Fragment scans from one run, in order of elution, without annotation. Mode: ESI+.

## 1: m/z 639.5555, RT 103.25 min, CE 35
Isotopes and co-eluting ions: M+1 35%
299.1456 : 73
311.3250 : 113
369.2078 : 132
371.4159 : 300
387.0886 : 137
389.0641 : 372
389.6667 : 218
407.2936 : 380
433.3068 : 143
551.3367 : 75
557.6596 : 117
558.6298 : 98
569.4869 : 157
572.2624 : 167
582.7876 : 121
583.7879 : 101
589.6697 : 94
590.4583 : 122
603.1168 : 95
608.5283 : 190
611.4280 : 85
621.4175 : 999

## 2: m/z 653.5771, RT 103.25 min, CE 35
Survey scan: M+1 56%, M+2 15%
201.1122 : 216
203.0800 : 155
215.1546 : 109
333.3626 : 118
355.1520 : 256
383.4155 : 962
389.3412 : 423
401.3972 : 435
413.7857 : 135
420.1899 : 140
454.9467 : 124
479.2371 : 121
537.4542 : 275
571.5971 : 109
579.3178 : 109
586.4859 : 141
599.7142 : 147
604.4405 : 230
607.9578 : 120
621.8200 : 587
624.8137 : 121
635.5052 : 999

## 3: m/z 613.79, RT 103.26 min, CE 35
267.0711 : 158
283.1838 : 246
326.8420 : 268
346.2916 : 154
355.1204 : 172
356.1167 : 505
357.0818 : 542
358.1698 : 514
425.2646 : 130
441.0229 : 123
448.4268 : 130
453.3434 : 113
456.0530 : 130
528.1434 : 118
542.7835 : 260
546.4590 : 329
564.3361 : 360
567.9821 : 257
582.2128 : 442
595.5861 : 404
596.2496 : 999
597.4337 : 175

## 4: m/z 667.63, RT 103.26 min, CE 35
429.1382 : 83
457.1094 : 24
467.5528 : 98
485.0815 : 38
494.9100 : 34
495.5615 : 999
513.1402 : 249
597.0701 : 27
635.2936 : 21
649.7089 : 44

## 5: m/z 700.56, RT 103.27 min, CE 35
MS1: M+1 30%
218.9742 : 83
221.1457 : 234
279.1735 : 76
287.1714 : 384
297.1071 : 79
393.0988 : 130
403.2227 : 101
427.0020 : 78
432.3118 : 139
432.9917 : 297
440.8770 : 90
459.3057 : 74
467.0820 : 94
491.1730 : 82
551.3608 : 165
571.5472 : 127
615.3783 : 95
627.5628 : 112
651.1397 : 212
683.2841 : 999
684.0588 : 87
684.6987 : 77

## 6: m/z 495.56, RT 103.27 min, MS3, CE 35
156.6180 : 23
183.0762 : 126
194.1296 : 34
197.1310 : 32
225.2492 : 31
243.2133 : 872
260.8642 : 54
285.3338 : 62
295.1698 : 145
312.7852 : 90
331.0441 : 152
336.2058 : 39
341.1479 : 57
351.5118 : 26
354.3027 : 123
438.8792 : 126
477.7967 : 83
479.6649 : 999

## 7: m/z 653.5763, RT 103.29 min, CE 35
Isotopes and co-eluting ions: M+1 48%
200.8703 : 251
204.9906 : 211
229.0550 : 190
247.3079 : 301
281.2523 : 193
333.3993 : 192
345.8979 : 132
383.2919 : 761
401.2660 : 348
448.1799 : 149
559.5637 : 120
564.8246 : 225
583.2529 : 206
593.2433 : 126
595.4600 : 136
599.6855 : 282
604.0328 : 267
607.2614 : 146
617.6269 : 164
622.4554 : 135
635.4948 : 999
636.3132 : 134

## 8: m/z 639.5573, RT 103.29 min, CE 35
254.1531 : 291
263.1176 : 101
269.1183 : 71
285.2926 : 148
289.0972 : 225
325.3907 : 208
347.2162 : 80
371.3859 : 817
389.3958 : 959
401.4612 : 123
413.1765 : 134
467.1379 : 83
537.2713 : 148
551.2621 : 109
552.3412 : 239
572.1885 : 102
582.9724 : 430
590.4604 : 284
608.4449 : 620
611.7321 : 158
621.3587 : 999
622.2696 : 606

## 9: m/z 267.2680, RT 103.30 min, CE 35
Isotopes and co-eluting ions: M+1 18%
80.9640 : 92
82.8905 : 62
94.9938 : 85
97.0506 : 215
109.0933 : 326
111.0707 : 81
120.9491 : 42
123.1418 : 105
137.0909 : 63
139.1267 : 30
143.0989 : 46
151.1720 : 219
153.0680 : 47
164.8158 : 62
178.9821 : 66
185.1984 : 50
193.1449 : 156
209.0938 : 79
212.9767 : 31
222.1782 : 29
234.2719 : 110
249.1903 : 999

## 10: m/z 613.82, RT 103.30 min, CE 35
271.2766 : 294
297.3297 : 248
345.1094 : 332
355.7127 : 393
357.3627 : 437
358.1879 : 340
375.3464 : 999
381.3913 : 261
411.3153 : 218
474.1705 : 280
489.1730 : 218
490.2835 : 206
499.8819 : 408
510.4134 : 294
546.6423 : 194
560.5102 : 252
564.3615 : 949
565.5483 : 288
568.2674 : 188
581.1102 : 316
595.1241 : 828
596.4018 : 920

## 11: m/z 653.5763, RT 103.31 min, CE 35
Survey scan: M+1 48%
201.0763 : 105
215.2288 : 95
297.2898 : 101
371.1507 : 135
383.2875 : 593
384.2964 : 131
389.2929 : 116
390.1360 : 109
401.4479 : 191
429.2759 : 113
457.1813 : 110
566.4036 : 101
583.3942 : 155
587.4098 : 357
591.3191 : 139
604.6329 : 274
605.4937 : 999
606.2943 : 126
607.7234 : 93
623.4598 : 178
636.4659 : 910
637.3665 : 392

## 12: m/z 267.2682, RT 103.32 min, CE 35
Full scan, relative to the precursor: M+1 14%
83.0616 : 42
94.8819 : 77
97.1237 : 67
109.0674 : 89
110.9437 : 87
122.9626 : 57
136.9519 : 104
139.0010 : 25
151.0628 : 56
152.8828 : 72
165.1335 : 27
171.1071 : 54
179.0809 : 33
185.2041 : 82
193.2068 : 63
220.9620 : 22
231.1705 : 55
249.2554 : 999

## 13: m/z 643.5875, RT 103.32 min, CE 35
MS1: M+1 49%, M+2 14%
357.3502 : 119
371.3794 : 201
420.8661 : 97
459.3401 : 106
467.5552 : 133
479.4922 : 109
484.4196 : 81
495.5318 : 86
523.3419 : 208
544.5467 : 86
556.5399 : 122
559.3155 : 287
562.9310 : 102
563.6035 : 82
577.3475 : 306
583.4617 : 169
594.7114 : 260
595.4708 : 222
613.0791 : 241
626.1234 : 223
626.9639 : 999
627.6121 : 125

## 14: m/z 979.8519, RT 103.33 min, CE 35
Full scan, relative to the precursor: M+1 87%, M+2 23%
279.0387 : 21
526.0409 : 21
621.5104 : 26
622.1667 : 28
679.8851 : 21
683.6362 : 31
723.7189 : 999
725.3916 : 37
779.6968 : 48
807.8017 : 399
828.2667 : 31
865.8041 : 23
875.6625 : 36
890.8303 : 34
905.7204 : 50
912.9970 : 60
919.0140 : 56
930.3101 : 20
933.7785 : 50
961.6055 : 44
963.7664 : 34

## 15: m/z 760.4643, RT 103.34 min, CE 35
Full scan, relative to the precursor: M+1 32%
235.2354 : 57
328.9502 : 45
373.3637 : 66
417.0480 : 35
491.0177 : 39
530.5579 : 24
575.6035 : 23
611.1849 : 104
639.2735 : 237
655.3399 : 75
671.8367 : 41
677.8597 : 23
689.5345 : 28
693.3497 : 35
699.7803 : 26
710.8383 : 29
724.1271 : 26
741.5867 : 81
742.3037 : 84
743.3247 : 999
744.1069 : 34
751.2761 : 51

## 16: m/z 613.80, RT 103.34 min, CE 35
268.9792 : 158
281.2405 : 164
345.2791 : 401
357.1036 : 595
358.1149 : 483
359.1758 : 211
372.0086 : 283
452.5270 : 148
466.5163 : 179
479.4025 : 148
486.6797 : 150
487.2855 : 165
504.3893 : 214
546.3234 : 556
557.4509 : 141
564.2658 : 635
568.3895 : 327
577.2046 : 187
582.1512 : 194
583.4875 : 272
595.4750 : 454
596.2938 : 999

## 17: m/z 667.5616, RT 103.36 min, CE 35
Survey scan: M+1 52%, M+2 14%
411.3973 : 302
429.2413 : 32
495.4554 : 999
512.6630 : 62
513.2831 : 276
535.6474 : 25
617.9680 : 21

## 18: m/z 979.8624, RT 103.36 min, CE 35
329.2141 : 40
493.2554 : 23
531.6548 : 26
539.2571 : 21
569.5891 : 49
682.1506 : 41
706.6830 : 27
723.7445 : 999
725.2188 : 25
728.7058 : 29
751.3505 : 28
807.9249 : 194
929.5231 : 20
961.8530 : 60

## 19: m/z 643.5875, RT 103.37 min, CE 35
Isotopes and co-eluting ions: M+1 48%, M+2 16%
267.1457 : 422
271.0495 : 360
366.2450 : 322
419.3776 : 517
426.9305 : 315
434.8248 : 247
464.2343 : 283
469.5126 : 448
509.1461 : 491
522.9402 : 392
541.5832 : 351
543.2318 : 359
553.4409 : 266
559.3533 : 999
563.9161 : 300
578.2309 : 283
581.8561 : 604
597.7485 : 578
598.4583 : 284
608.9883 : 513
613.1689 : 440
627.1613 : 744

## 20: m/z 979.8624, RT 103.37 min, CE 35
430.1215 : 22
478.9453 : 22
551.4542 : 33
563.4592 : 37
623.2571 : 52
723.7019 : 999
724.7350 : 592
744.9631 : 21
807.6161 : 167
808.3956 : 29
809.2206 : 94
832.3278 : 25
875.6798 : 21
881.0221 : 20
893.5909 : 39
944.4336 : 26
962.8457 : 32
963.5642 : 103

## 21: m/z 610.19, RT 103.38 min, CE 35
209.9290 : 27
221.1033 : 50
267.1249 : 142
280.9563 : 38
284.9742 : 32
327.2727 : 21
355.1027 : 999
371.0928 : 42
381.2131 : 28
415.1834 : 42
477.1714 : 23
489.1234 : 36
507.5606 : 21
531.3377 : 23
560.7669 : 77
561.5157 : 26
563.4726 : 25
577.0714 : 47
578.4534 : 33
579.3355 : 74
591.6356 : 140
592.6499 : 112

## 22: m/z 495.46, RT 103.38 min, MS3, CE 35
182.4251 : 87
183.1994 : 65
193.0999 : 62
211.1963 : 36
225.2535 : 56
243.2526 : 999
255.0994 : 43
261.0229 : 95
279.3058 : 34
284.1509 : 99
285.3168 : 63
293.3057 : 100
295.2145 : 176
313.4422 : 107
439.7214 : 142
457.0745 : 33
479.4284 : 986

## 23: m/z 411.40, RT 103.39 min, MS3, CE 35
131.0693 : 114
158.8899 : 450
171.1715 : 80
177.0290 : 117
294.7752 : 202
313.3608 : 62
315.2834 : 62
395.4497 : 999

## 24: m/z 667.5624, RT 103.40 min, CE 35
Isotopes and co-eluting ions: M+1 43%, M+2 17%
429.0581 : 72
495.5848 : 999
512.5794 : 72
513.3151 : 256

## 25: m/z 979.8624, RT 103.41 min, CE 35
652.9335 : 42
654.5302 : 27
663.7603 : 36
723.7061 : 999
751.8770 : 31
807.9164 : 108
849.6453 : 43
890.8172 : 37
891.7104 : 39
917.8138 : 22
921.4272 : 22
948.9639 : 26
961.7758 : 81

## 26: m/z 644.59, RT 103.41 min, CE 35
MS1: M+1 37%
214.1437 : 157
237.2773 : 111
253.1534 : 179
270.8311 : 154
317.1970 : 123
354.9669 : 153
379.2375 : 181
418.8046 : 116
427.0585 : 128
463.3448 : 204
493.3129 : 148
521.0049 : 107
523.2817 : 706
527.6007 : 103
559.6849 : 234
577.4111 : 746
595.1169 : 398
599.4373 : 160
608.4856 : 194
613.1173 : 130
626.5267 : 451
627.2054 : 999

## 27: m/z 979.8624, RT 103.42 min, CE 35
373.2154 : 174
485.5816 : 204
585.5484 : 172
621.2571 : 393
650.8996 : 113
712.6183 : 333
723.6561 : 750
724.6957 : 951
743.4048 : 644
752.9540 : 93
780.7328 : 288
785.1958 : 373
807.9478 : 143
808.8776 : 747
840.7197 : 163
963.2803 : 999

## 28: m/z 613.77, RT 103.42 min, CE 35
243.1585 : 172
268.0876 : 125
282.7928 : 177
343.2396 : 104
345.9901 : 162
355.0670 : 177
356.2878 : 606
357.1906 : 348
358.1390 : 262
407.3742 : 107
415.2222 : 103
437.3798 : 127
441.3868 : 117
469.2847 : 114
509.5661 : 144
525.7111 : 165
550.1536 : 136
567.6966 : 154
568.7013 : 158
582.3109 : 219
595.6626 : 657
596.4619 : 999

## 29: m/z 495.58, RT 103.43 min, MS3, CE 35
155.0095 : 51
172.4417 : 78
183.0657 : 106
184.6537 : 28
215.0471 : 49
243.2410 : 999
261.1625 : 32
285.3574 : 40
293.1683 : 52
295.0920 : 24
312.7976 : 147
331.2860 : 40
367.3288 : 74
379.4208 : 74
479.6176 : 815

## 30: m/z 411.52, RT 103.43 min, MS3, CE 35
158.8568 : 999
211.1320 : 279
295.1998 : 78
311.3235 : 386
395.2685 : 834
395.8875 : 254

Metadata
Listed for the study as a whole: food metagenome, blank sample
Mass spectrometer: LTQ-FT (Thermo Fisher Scientific)
This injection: organism: food metagenome; food: Yogurt
Dataset: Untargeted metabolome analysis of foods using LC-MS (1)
